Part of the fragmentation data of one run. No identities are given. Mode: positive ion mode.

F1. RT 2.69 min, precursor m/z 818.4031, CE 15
[
743.8651 / 160
796.5755 / 145
804.3867 / 145
811.3935 / 162
811.8004 / 228
814.7778 / 162
814.8024 / 377
815.0051 / 534
815.4106 / 326
818.4073 / 1000
]

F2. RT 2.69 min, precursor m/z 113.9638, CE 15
[
91.4605 / 1000
]

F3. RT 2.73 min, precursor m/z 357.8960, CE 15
[
88.0232 / 1000
156.0409 / 352
169.0778 / 352
212.0899 / 722
218.8448 / 380
221.9061 / 583
243.9478 / 500
307.0058 / 426
311.9193 / 618
311.9288 / 561
]

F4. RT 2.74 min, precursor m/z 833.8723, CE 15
[
185.1611 / 958
232.0611 / 873
286.1390 / 830
294.1413 / 1000
469.1685 / 851
558.2798 / 575
647.4081 / 915
701.6212 / 596
764.8591 / 724
807.0841 / 660
]

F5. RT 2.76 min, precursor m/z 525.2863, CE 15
[
525.2864 / 1000
]

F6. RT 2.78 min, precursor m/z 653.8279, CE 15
[
110.0693 / 803
160.0934 / 638
279.7680 / 650
285.1490 / 687
327.1426 / 662
459.7519 / 1000
477.0551 / 723
488.4321 / 856
574.9571 / 795
596.3079 / 638
]

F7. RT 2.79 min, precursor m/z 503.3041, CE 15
[
89.0614 / 615
111.0570 / 923
133.0876 / 872
162.1157 / 487
231.0589 / 1000
344.1017 / 628
397.9661 / 551
406.2853 / 705
418.1269 / 551
484.1326 / 500
]

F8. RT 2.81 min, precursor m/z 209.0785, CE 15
[
61.9044 / 779
80.1111 / 597
95.9507 / 1000
111.9709 / 610
127.0892 / 714
128.0167 / 766
151.8565 / 870
154.0745 / 844
155.8339 / 649
156.9719 / 844
]

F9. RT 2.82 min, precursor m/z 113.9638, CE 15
[
84.0075 / 855
89.0396 / 1000
]

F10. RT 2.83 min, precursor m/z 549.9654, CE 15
[
72.0827 / 649
170.0112 / 1000
282.9023 / 614
299.1812 / 842
305.9116 / 614
315.0200 / 807
375.9417 / 772
378.4174 / 982
394.2234 / 737
485.0211 / 649
]

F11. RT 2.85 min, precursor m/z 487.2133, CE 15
[
184.0222 / 535
222.0358 / 586
260.9965 / 414
359.9908 / 293
364.0961 / 364
393.7549 / 323
428.4306 / 1000
435.0160 / 344
448.8160 / 344
463.1929 / 303
]

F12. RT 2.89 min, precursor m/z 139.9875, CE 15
[
69.0059 / 333
93.9267 / 314
94.0830 / 579
96.9245 / 363
99.0424 / 539
100.9584 / 284
105.0366 / 1000
108.9801 / 412
117.0332 / 382
124.9398 / 549
]

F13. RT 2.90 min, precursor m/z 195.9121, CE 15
[
72.9374 / 191
74.9368 / 167
113.9640 / 472
133.9820 / 222
136.0994 / 1000
138.9633 / 139
153.0846 / 130
169.0414 / 176
187.1678 / 528
]

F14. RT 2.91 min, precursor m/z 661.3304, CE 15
[
89.0623 / 662
181.0977 / 646
276.1798 / 1000
405.0935 / 600
475.8386 / 600
480.5698 / 769
491.2835 / 677
522.7358 / 692
619.5641 / 984
626.7991 / 677
]

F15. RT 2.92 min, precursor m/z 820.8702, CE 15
[
70.0638 / 404
171.0058 / 458
272.1420 / 386
382.9237 / 604
494.7654 / 510
515.4786 / 1000
540.5799 / 531
550.1295 / 386
659.3234 / 375
667.6194 / 781
]

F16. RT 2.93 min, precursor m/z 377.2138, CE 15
[
94.0403 / 691
138.1272 / 587
205.0349 / 881
221.0743 / 553
236.8047 / 553
263.0491 / 535
285.2080 / 604
336.9595 / 535
364.2527 / 553
377.2110 / 1000
]

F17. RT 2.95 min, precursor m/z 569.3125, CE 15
[
569.3125 / 1000
]

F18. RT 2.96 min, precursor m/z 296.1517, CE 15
[
128.9878 / 515
134.0622 / 439
159.8682 / 439
209.9995 / 712
217.8257 / 470
218.8548 / 742
221.8744 / 636
268.3307 / 1000
271.1410 / 651
271.1526 / 515
]

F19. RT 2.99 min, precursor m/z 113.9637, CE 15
[
50.8451 / 488
59.0748 / 1000
104.9524 / 617
]

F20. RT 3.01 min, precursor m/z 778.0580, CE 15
[
170.8358 / 545
179.1185 / 591
223.8483 / 602
602.1915 / 758
636.6113 / 591
637.8176 / 553
701.3557 / 553
727.1920 / 1000
727.8694 / 629
763.7290 / 849
]

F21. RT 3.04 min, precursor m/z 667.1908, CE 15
[
154.1047 / 613
263.1653 / 520
339.1289 / 520
453.3534 / 600
465.0489 / 667
477.8557 / 560
527.3308 / 960
533.1745 / 480
570.6954 / 1000
642.3101 / 507
]

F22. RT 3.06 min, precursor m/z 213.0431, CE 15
[
96.9605 / 861
104.9473 / 528
116.9327 / 611
152.0925 / 583
156.8897 / 528
157.8877 / 833
158.0934 / 1000
159.0928 / 833
165.0721 / 444
172.1275 / 417
]

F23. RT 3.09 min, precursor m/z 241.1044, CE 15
[
65.0863 / 887
83.0007 / 651
91.0758 / 651
91.9518 / 873
128.9377 / 635
160.9950 / 635
162.9198 / 1000
190.8713 / 857
213.1075 / 667
233.8971 / 762
]

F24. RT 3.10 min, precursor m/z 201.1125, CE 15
[
69.0704 / 492
97.0659 / 833
118.0627 / 750
130.0796 / 594
149.8488 / 500
157.9542 / 938
158.0943 / 656
165.9099 / 1000
170.0611 / 750
199.0080 / 500
]

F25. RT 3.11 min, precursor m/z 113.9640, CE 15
[
88.0557 / 1000
]

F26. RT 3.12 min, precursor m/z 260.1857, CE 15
[
78.9295 / 379
116.9079 / 759
136.9322 / 517
162.9198 / 322
170.9015 / 368
177.0214 / 310
182.9142 / 1000
219.8857 / 322
239.9112 / 414
246.1537 / 678
]

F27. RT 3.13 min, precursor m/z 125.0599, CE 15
[
58.2679 / 1000
60.2209 / 824
]

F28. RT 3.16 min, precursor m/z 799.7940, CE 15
[
258.1555 / 1000
423.2131 / 739
445.5297 / 604
633.2003 / 855
639.2565 / 696
679.4716 / 710
684.9216 / 768
716.6569 / 855
754.7492 / 565
796.8027 / 956
]

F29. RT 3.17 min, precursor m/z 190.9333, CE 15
[
74.8867 / 457
82.0146 / 1000
104.9581 / 428
108.9235 / 457
110.9752 / 457
130.8457 / 886
135.0437 / 486
135.0945 / 857
136.0952 / 600
189.0733 / 857
]

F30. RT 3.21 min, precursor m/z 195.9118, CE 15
[
72.9633 / 737
96.9626 / 1000
113.9779 / 684
114.9671 / 456
117.9363 / 526
120.9545 / 667
133.9105 / 368
138.9654 / 754
150.1035 / 386
150.9679 / 491
]

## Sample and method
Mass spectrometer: Waters SYNAPT G2-S
